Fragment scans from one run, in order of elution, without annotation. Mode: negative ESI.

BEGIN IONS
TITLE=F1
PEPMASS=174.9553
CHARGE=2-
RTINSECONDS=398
118.9651 20
146.9601 100
174.9553 10
END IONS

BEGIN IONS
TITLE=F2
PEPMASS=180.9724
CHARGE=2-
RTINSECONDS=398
57.1210 2
65.3779 3
83.0238 2
92.9187 5
92.9926 36
112.9844 96
136.9083 4
136.9825 100
152.9171 2
180.9727 25
END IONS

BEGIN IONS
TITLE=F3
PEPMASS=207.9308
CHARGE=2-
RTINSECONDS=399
60.1972 4
87.9241 82
103.9191 100
104.9270 14
105.9344 6
118.9423 10
123.9451 14
179.9358 26
182.1751 5
198.3644 4
END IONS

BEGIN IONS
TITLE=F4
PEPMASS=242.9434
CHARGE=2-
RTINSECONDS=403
118.9650 4
136.1654 2
146.9602 73
155.1429 4
174.9553 100
END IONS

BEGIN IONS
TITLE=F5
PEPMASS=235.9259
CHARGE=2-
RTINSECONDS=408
87.9242 65
88.9317 12
101.9394 9
102.9477 36
103.9190 100
106.9422 12
145.9294 9
146.9373 41
164.9301 19
190.9274 12
END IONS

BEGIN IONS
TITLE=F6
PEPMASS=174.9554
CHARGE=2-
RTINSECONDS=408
118.9652 19
146.9602 100
174.9554 10
END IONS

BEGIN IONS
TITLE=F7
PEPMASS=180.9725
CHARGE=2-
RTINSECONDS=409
92.9189 5
92.9926 33
112.9846 80
136.9086 3
136.9826 100
152.9165 5
180.9729 16
END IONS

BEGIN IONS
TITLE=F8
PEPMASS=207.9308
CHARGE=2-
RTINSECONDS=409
87.9242 81
103.9190 100
104.9266 16
105.9344 10
123.9459 12
140.0915 6
145.9279 5
151.0494 5
163.9864 7
179.9359 24
END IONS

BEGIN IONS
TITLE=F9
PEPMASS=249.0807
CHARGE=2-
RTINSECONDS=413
59.3770 2
78.5033 2
137.0348 10
153.0520 3
169.0918 6
170.0976 9
213.1038 100
END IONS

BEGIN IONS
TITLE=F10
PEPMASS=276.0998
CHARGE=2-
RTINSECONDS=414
61.5459 2
61.9871 100
70.2559 2
115.1651 2
121.4494 3
145.0872 2
149.5393 3
153.6968 2
212.0951 5
END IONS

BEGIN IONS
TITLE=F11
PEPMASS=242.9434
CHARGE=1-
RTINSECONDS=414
118.9650 5
146.9602 60
155.1434 3
174.9553 100
END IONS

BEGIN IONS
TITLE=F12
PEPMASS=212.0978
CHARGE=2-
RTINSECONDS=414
122.0237 5
137.0346 59
138.0410 4
152.0448 4
153.0519 16
168.0849 10
169.0912 35
170.0974 13
194.0867 3
212.0974 100
END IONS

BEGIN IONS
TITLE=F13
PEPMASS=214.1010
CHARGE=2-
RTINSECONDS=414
137.0346 54
138.0384 100
139.0444 8
151.0223 5
153.0516 17
154.0556 31
167.1069 5
170.0956 50
171.1011 84
196.0962 8
END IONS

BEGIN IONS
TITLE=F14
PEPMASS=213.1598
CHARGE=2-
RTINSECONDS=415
107.0362 6
122.0238 5
137.0345 100
138.0408 8
150.0191 4
153.0517 31
166.1030 4
169.0910 29
170.0975 60
195.0933 6
END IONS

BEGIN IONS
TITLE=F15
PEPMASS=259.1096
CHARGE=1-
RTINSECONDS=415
159.0884 14
170.0972 15
213.1040 100
256.8338 12
END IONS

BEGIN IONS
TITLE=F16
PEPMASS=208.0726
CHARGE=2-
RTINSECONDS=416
107.0365 2
122.0236 3
122.0481 1
137.0346 49
150.0186 2
152.0456 25
161.0712 2
165.0660 43
190.0619 4
208.0722 100
END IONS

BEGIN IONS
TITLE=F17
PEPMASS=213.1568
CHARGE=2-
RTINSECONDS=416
107.0364 4
122.0237 4
137.0345 100
138.0408 8
153.0517 29
166.1026 3
169.0912 28
170.0975 62
194.0873 3
195.0930 6
END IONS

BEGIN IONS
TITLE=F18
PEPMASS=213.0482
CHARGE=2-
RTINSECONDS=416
122.0239 6
137.0346 100
138.0410 9
150.0187 4
153.0517 35
166.1027 4
169.0912 32
170.0975 71
194.0863 5
195.0930 7
END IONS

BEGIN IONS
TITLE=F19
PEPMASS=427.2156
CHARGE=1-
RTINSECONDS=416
52.9500 13
57.9095 13
209.2061 15
213.1036 100
214.0656 15
225.0957 13
408.6792 16
END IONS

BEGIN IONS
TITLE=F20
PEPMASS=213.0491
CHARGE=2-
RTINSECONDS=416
107.0364 5
122.0232 6
137.0346 100
138.0408 8
153.0517 32
166.1027 4
169.0912 28
170.0974 63
194.0863 5
195.0931 4
END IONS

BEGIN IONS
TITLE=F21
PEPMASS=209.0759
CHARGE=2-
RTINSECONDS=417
105.6901 1
137.0346 17
138.0385 28
152.0458 7
153.0497 12
162.0753 2
165.0666 6
166.0697 32
191.0653 2
209.0756 100
END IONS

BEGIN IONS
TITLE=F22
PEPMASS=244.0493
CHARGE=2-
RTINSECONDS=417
55.7596 3
137.0347 10
137.4355 3
140.2205 4
152.0450 7
157.4283 5
165.0658 13
168.0335 4
186.6705 4
208.0721 100
END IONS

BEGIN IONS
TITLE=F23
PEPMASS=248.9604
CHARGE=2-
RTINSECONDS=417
112.9846 20
137.0346 6
156.1354 2
169.0903 3
170.0973 7
174.9171 2
213.1037 100
END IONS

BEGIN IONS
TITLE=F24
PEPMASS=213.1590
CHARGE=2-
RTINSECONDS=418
107.0366 4
122.0233 6
123.9929 3
137.0347 100
138.0403 10
153.0520 37
166.1030 6
169.0912 33
170.0975 76
195.0930 4
END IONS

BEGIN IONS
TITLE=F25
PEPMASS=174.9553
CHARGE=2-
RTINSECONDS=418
118.9651 20
146.9601 100
174.9554 10
END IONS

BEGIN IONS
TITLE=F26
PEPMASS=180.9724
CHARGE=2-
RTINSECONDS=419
92.9186 4
92.9926 38
112.9844 98
128.6377 2
133.9033 2
136.9825 100
152.9166 3
180.9726 22
END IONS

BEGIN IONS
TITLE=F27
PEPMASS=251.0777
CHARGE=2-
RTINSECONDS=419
51.3371 8
62.5659 8
68.5762 8
92.1434 8
125.6219 7
158.8438 8
163.2834 8
181.3541 8
188.8533 7
213.1035 100
END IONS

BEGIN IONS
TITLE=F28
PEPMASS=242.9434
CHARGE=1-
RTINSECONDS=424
118.9653 3
146.9601 58
174.9552 100
END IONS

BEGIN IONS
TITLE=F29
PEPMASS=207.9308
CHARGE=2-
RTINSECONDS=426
87.9242 92
103.9190 100
104.9271 11
105.9345 12
123.9454 12
137.0344 85
145.9284 8
152.0451 34
165.0661 69
179.9354 20
END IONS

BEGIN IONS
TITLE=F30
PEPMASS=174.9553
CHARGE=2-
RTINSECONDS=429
118.9651 20
146.9601 100
174.9553 11
END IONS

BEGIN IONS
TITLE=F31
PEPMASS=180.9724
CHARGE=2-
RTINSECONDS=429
57.1203 2
65.3774 3
83.0238 3
92.9187 4
92.9926 34
112.9845 94
136.9083 3
136.9826 100
152.9165 4
180.9726 24
END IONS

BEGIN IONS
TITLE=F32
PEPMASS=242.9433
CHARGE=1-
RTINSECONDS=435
118.9650 5
146.9602 68
174.9553 100
END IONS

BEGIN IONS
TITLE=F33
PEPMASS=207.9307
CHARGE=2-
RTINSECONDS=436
87.9242 75
88.9318 7
103.9191 100
104.9264 11
105.9344 9
118.9423 7
123.9454 11
137.0343 13
165.0652 13
179.9346 19
END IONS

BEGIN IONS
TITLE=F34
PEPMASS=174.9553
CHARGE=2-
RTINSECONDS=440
118.9651 20
146.9602 100
174.9552 10
END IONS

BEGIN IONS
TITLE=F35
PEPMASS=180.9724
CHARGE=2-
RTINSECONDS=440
78.5906 2
92.9186 4
92.9925 32
112.9844 98
136.9825 100
167.8204 2
180.9730 25
END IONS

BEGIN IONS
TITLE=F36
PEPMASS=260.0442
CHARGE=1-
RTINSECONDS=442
62.9628 9
76.9786 8
78.9578 43
93.9813 6
109.0048 100
245.0202 4
260.0440 25
END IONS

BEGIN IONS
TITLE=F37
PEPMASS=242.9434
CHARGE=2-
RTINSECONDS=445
118.9649 7
146.9601 69
174.9553 100
END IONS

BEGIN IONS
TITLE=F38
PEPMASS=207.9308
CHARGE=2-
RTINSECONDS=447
87.9241 80
88.9316 7
103.9190 100
104.9269 13
105.9345 11
123.9453 9
137.0344 13
163.9857 8
165.0651 14
179.9350 22
END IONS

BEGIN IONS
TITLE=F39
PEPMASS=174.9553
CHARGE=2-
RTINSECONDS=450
118.9651 20
146.9601 100
174.9553 11
END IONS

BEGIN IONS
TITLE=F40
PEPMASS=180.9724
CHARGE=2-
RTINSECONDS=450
67.4512 2
92.9184 4
92.9926 37
112.9845 96
136.9090 3
136.9826 100
152.9169 3
164.6748 3
180.9731 22
END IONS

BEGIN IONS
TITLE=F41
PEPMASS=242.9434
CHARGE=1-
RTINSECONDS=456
116.9274 2
118.9654 4
146.9601 69
174.9553 100
205.0462 2
END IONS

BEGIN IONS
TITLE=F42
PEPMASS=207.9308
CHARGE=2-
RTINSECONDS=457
87.9241 85
103.9190 100
104.9271 12
105.9349 11
118.9424 10
136.0271 9
137.0348 18
164.0453 8
165.0660 8
179.9354 22
END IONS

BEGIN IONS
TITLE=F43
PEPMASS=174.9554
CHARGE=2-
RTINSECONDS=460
118.9652 20
146.9602 100
174.9553 10
END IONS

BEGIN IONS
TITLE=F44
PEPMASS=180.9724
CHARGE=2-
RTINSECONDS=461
57.1188 2
66.3388 2
71.4520 2
92.9190 3
92.9926 40
112.9845 91
136.9825 100
180.9725 22
183.5592 2
END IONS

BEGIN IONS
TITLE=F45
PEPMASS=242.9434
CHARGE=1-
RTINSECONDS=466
118.9649 6
146.9601 63
174.9553 100
END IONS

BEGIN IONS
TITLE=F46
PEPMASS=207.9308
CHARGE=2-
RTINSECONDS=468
87.9241 91
88.9319 9
103.9191 100
104.9268 13
105.9345 13
118.9417 9
123.9456 15
137.0343 8
168.1743 8
179.9347 22
END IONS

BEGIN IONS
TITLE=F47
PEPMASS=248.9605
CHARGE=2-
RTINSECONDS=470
62.0120 3
72.7019 3
89.1395 3
112.9845 100
146.2595 3
180.9232 3
192.9288 5
209.1966 3
220.9227 3
269.7612 3
END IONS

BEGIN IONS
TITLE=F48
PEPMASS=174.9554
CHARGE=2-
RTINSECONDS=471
118.9651 19
146.9601 100
174.9552 10
END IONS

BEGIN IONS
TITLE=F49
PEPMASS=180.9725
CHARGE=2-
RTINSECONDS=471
92.9189 4
92.9926 32
112.9845 89
136.9826 100
152.9165 2
180.9725 21
END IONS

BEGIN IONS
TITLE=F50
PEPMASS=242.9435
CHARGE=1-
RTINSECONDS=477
118.9653 5
146.9602 67
174.9553 100
END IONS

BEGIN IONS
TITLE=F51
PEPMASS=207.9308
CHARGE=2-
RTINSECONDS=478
87.9240 82
103.9190 100
104.9270 17
105.9349 13
106.9423 9
118.9421 7
123.9455 13
158.8230 6
172.8028 6
179.9352 26
END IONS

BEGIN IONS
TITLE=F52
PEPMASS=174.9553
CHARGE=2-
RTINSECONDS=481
118.9651 21
146.9601 100
174.9550 10
END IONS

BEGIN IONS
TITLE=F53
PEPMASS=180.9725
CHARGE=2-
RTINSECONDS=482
57.1212 2
57.2538 2
92.9926 40
96.9685 3
112.9845 95
136.9826 100
180.9727 21
END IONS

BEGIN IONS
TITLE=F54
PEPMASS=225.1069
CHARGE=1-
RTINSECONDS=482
107.0366 3
137.0346 58
152.0452 6
152.0569 1
153.0626 1
182.1007 15
207.0962 2
225.1068 100
END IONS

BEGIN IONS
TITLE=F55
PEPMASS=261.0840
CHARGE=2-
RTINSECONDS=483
137.0346 17
182.1009 6
225.1069 100
END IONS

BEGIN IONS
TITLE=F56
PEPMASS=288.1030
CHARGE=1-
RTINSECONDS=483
61.9871 100
67.0876 2
112.1908 2
154.5404 2
178.3791 2
250.8870 2
END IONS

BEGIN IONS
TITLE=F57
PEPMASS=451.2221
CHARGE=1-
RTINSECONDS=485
133.8833 10
137.0356 15
220.8203 10
225.1065 100
257.8418 9
259.2251 9
END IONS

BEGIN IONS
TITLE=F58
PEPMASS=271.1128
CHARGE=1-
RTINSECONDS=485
68.8636 9
70.2518 10
78.4378 9
94.6223 9
115.3081 11
137.0346 17
217.1066 10
225.1068 100
END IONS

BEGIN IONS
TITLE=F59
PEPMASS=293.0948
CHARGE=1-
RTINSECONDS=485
137.0345 22
182.1009 7
225.1069 100
END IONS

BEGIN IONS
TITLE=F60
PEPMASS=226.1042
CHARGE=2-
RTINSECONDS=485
108.0399 3
137.0346 77
138.0383 100
152.0451 8
153.0487 9
153.0613 3
154.0664 3
182.1005 7
183.1043 40
208.0998 6
END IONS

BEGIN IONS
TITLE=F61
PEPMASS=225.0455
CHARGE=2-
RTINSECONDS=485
107.0366 5
137.0346 100
152.0454 12
152.0571 3
153.0623 3
182.1008 28
207.0956 4
END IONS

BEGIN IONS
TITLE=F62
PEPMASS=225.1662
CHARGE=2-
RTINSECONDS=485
107.0365 4
137.0346 100
152.0454 11
152.0571 2
153.0627 2
182.1009 26
207.0957 4
END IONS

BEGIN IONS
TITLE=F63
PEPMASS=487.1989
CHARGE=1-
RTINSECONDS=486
166.9573 35
221.8958 43
225.1067 100
249.2436 37
307.1168 46
318.2226 42
395.3997 42
END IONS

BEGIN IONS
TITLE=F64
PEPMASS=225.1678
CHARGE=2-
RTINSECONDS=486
107.0363 4
137.0346 100
152.0452 11
182.1006 27
207.0956 3
END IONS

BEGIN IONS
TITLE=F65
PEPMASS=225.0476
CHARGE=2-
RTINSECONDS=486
107.0368 3
137.0346 100
152.0453 10
153.0626 2
182.1007 32
207.0971 4
END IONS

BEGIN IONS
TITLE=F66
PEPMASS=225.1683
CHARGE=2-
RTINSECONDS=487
107.0367 5
137.0347 100
152.0456 11
152.0568 2
182.1008 25
207.0966 3
END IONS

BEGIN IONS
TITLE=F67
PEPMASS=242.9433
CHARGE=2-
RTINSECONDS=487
118.9651 5
146.9236 2
146.9601 77
174.9554 100
END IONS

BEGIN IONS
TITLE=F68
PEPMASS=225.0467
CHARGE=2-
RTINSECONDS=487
107.0365 4
137.0346 100
152.0454 11
152.0572 2
153.0623 2
182.1008 26
207.0962 3
END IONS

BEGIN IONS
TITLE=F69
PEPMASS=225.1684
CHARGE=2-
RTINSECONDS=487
107.0363 4
137.0345 100
152.0453 9
152.0565 3
153.0630 3
178.1068 2
182.1006 26
207.0958 4
END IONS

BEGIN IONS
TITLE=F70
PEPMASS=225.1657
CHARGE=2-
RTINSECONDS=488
57.1048 3
107.0365 5
137.0346 100
152.0452 10
153.0629 2
182.1006 23
207.0961 3
END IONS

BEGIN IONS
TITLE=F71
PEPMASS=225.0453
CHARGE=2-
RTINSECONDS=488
107.0365 3
137.0346 100
152.0452 12
152.0573 3
153.0627 3
182.1008 28
207.0959 4
END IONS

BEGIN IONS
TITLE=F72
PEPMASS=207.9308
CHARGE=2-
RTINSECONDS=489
73.2748 7
87.9241 88
88.9321 10
103.9191 100
104.9266 12
105.9352 10
106.9426 13
123.9454 17
139.0878 7
179.9354 22
END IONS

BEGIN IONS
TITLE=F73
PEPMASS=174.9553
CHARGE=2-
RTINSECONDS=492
118.9651 19
146.9602 100
174.9554 11
END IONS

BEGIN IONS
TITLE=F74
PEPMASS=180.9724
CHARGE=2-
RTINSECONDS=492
92.9186 3
92.9925 34
112.9845 93
127.2564 2
136.9825 100
152.2602 2
152.9168 2
166.5596 2
180.9726 25
END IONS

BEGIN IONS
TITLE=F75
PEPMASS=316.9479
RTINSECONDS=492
439.8407 74
542.5128 89
2109.1831 86
2359.5544 93
2886.7273 92
4213.2422 100
4373.3960 81
5521.7842 95
END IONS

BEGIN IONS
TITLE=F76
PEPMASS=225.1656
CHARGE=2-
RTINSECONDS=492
106.0287 3
107.0362 5
122.0238 7
137.0346 100
150.0186 4
152.0453 54
152.0570 8
178.0248 3
182.1008 41
207.0972 6
END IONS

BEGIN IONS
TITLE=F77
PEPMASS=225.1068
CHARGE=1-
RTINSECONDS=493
106.0286 1
107.0364 2
122.0234 2
137.0346 35
152.0454 17
178.0249 1
178.1061 1
182.1008 14
207.0963 2
225.1069 100
END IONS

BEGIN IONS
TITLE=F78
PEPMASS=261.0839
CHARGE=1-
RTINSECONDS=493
137.0351 13
152.0448 7
182.1006 10
186.9398 3
225.1068 100
END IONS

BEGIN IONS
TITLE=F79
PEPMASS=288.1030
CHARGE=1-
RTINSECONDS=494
61.9871 100
END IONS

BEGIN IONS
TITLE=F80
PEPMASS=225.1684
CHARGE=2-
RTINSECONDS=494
92.7113 2
106.0289 3
107.0364 4
122.0238 5
137.0346 100
150.0188 4
152.0452 45
152.0570 8
182.1008 41
207.0958 5
END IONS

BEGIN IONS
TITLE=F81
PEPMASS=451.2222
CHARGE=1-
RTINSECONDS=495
116.9209 30
126.1662 26
178.0347 24
225.1063 100
END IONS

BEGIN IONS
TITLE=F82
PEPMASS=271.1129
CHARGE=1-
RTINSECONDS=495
88.8911 23
144.8976 25
180.9099 24
225.1062 100
END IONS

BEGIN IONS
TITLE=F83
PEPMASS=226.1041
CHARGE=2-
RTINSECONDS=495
108.0399 5
123.0276 4
137.0346 73
138.0384 100
152.0453 36
153.0492 61
154.0673 4
182.1005 8
183.1043 58
208.0997 11
END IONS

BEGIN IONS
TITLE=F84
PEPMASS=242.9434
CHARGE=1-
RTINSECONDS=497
118.9650 6
146.9603 66
174.9554 100
196.2029 2
END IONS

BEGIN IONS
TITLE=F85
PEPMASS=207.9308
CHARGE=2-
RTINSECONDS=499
87.9242 81
103.9192 100
104.2416 5
104.9268 13
105.9351 8
123.9454 10
137.0345 6
165.0662 7
166.0613 8
179.9357 15
END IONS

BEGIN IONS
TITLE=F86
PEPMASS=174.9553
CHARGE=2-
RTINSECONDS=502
118.9651 20
146.9601 100
174.9553 9
END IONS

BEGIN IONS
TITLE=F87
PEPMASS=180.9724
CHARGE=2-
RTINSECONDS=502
57.1184 2
69.7596 2
88.2339 2
92.9926 34
112.9844 94
136.9825 100
180.9729 21
186.0938 2
END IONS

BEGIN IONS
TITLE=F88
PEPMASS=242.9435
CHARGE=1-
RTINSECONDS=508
118.9652 6
146.9602 73
174.9553 100
END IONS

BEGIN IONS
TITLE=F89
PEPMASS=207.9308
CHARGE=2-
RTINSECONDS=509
87.9242 87
103.9189 100
104.9265 7
105.9349 7
106.9426 7
118.0700 7
118.9427 9
123.9451 10
165.0670 7
179.9364 24
END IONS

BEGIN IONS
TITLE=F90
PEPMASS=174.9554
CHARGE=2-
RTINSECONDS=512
118.9651 21
146.9602 100
174.9553 11
END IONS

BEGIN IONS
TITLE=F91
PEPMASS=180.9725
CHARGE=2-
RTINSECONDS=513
83.0238 3
92.9187 3
92.9926 33
112.9596 2
112.9844 95
133.8850 3
136.9826 100
147.4169 2
180.9730 24
197.3156 2
END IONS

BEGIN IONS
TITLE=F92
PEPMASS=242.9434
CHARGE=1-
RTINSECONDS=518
118.9653 4
146.9602 68
174.9553 100
END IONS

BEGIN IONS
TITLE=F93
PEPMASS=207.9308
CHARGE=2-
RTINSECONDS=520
87.9242 71
89.8109 6
94.4742 5
103.9191 100
104.9266 14
105.9345 12
106.9426 8
123.9450 11
137.0346 7
179.9348 17
END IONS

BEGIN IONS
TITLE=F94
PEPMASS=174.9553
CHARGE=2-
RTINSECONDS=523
118.9651 21
146.9601 100
174.9552 10
END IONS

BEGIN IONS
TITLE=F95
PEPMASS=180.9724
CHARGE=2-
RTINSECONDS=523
57.1192 2
92.9187 3
92.9926 34
112.9844 99
120.8309 2
136.9826 100
180.9727 20
END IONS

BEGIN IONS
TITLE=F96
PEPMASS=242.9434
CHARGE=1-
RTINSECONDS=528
118.9648 4
146.9601 63
174.9553 100
END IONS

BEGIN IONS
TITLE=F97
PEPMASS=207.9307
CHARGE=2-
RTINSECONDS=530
87.9241 96
88.9321 7
103.2027 7
103.9191 100
104.9266 8
105.9342 12
123.9453 11
165.0656 7
171.0845 8
179.9358 25
END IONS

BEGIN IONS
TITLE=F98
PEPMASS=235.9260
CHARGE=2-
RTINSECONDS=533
87.9241 54
88.9317 14
90.9472 10
102.9476 37
103.9191 100
106.9425 11
145.9298 9
146.9377 36
164.9298 14
190.9271 12
END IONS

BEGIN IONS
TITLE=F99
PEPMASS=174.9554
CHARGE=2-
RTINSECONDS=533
116.9274 2
118.9651 19
146.9602 100
174.9555 11
END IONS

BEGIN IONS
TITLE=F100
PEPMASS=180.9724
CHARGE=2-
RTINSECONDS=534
92.9926 35
104.2445 2
109.4505 2
112.9845 86
136.9090 2
136.9825 100
162.2520 2
180.9728 20
END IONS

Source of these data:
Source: Homo sapiens
MS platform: Thermo Q Exactive HF hybrid Orbitrap
Study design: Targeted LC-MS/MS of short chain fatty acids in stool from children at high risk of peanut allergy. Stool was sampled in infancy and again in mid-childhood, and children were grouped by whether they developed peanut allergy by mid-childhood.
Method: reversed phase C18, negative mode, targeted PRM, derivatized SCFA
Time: mid-childhood
Material: stool
Clinical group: no peanut allergy
Sample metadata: treatment: control_mid-childhood
Project: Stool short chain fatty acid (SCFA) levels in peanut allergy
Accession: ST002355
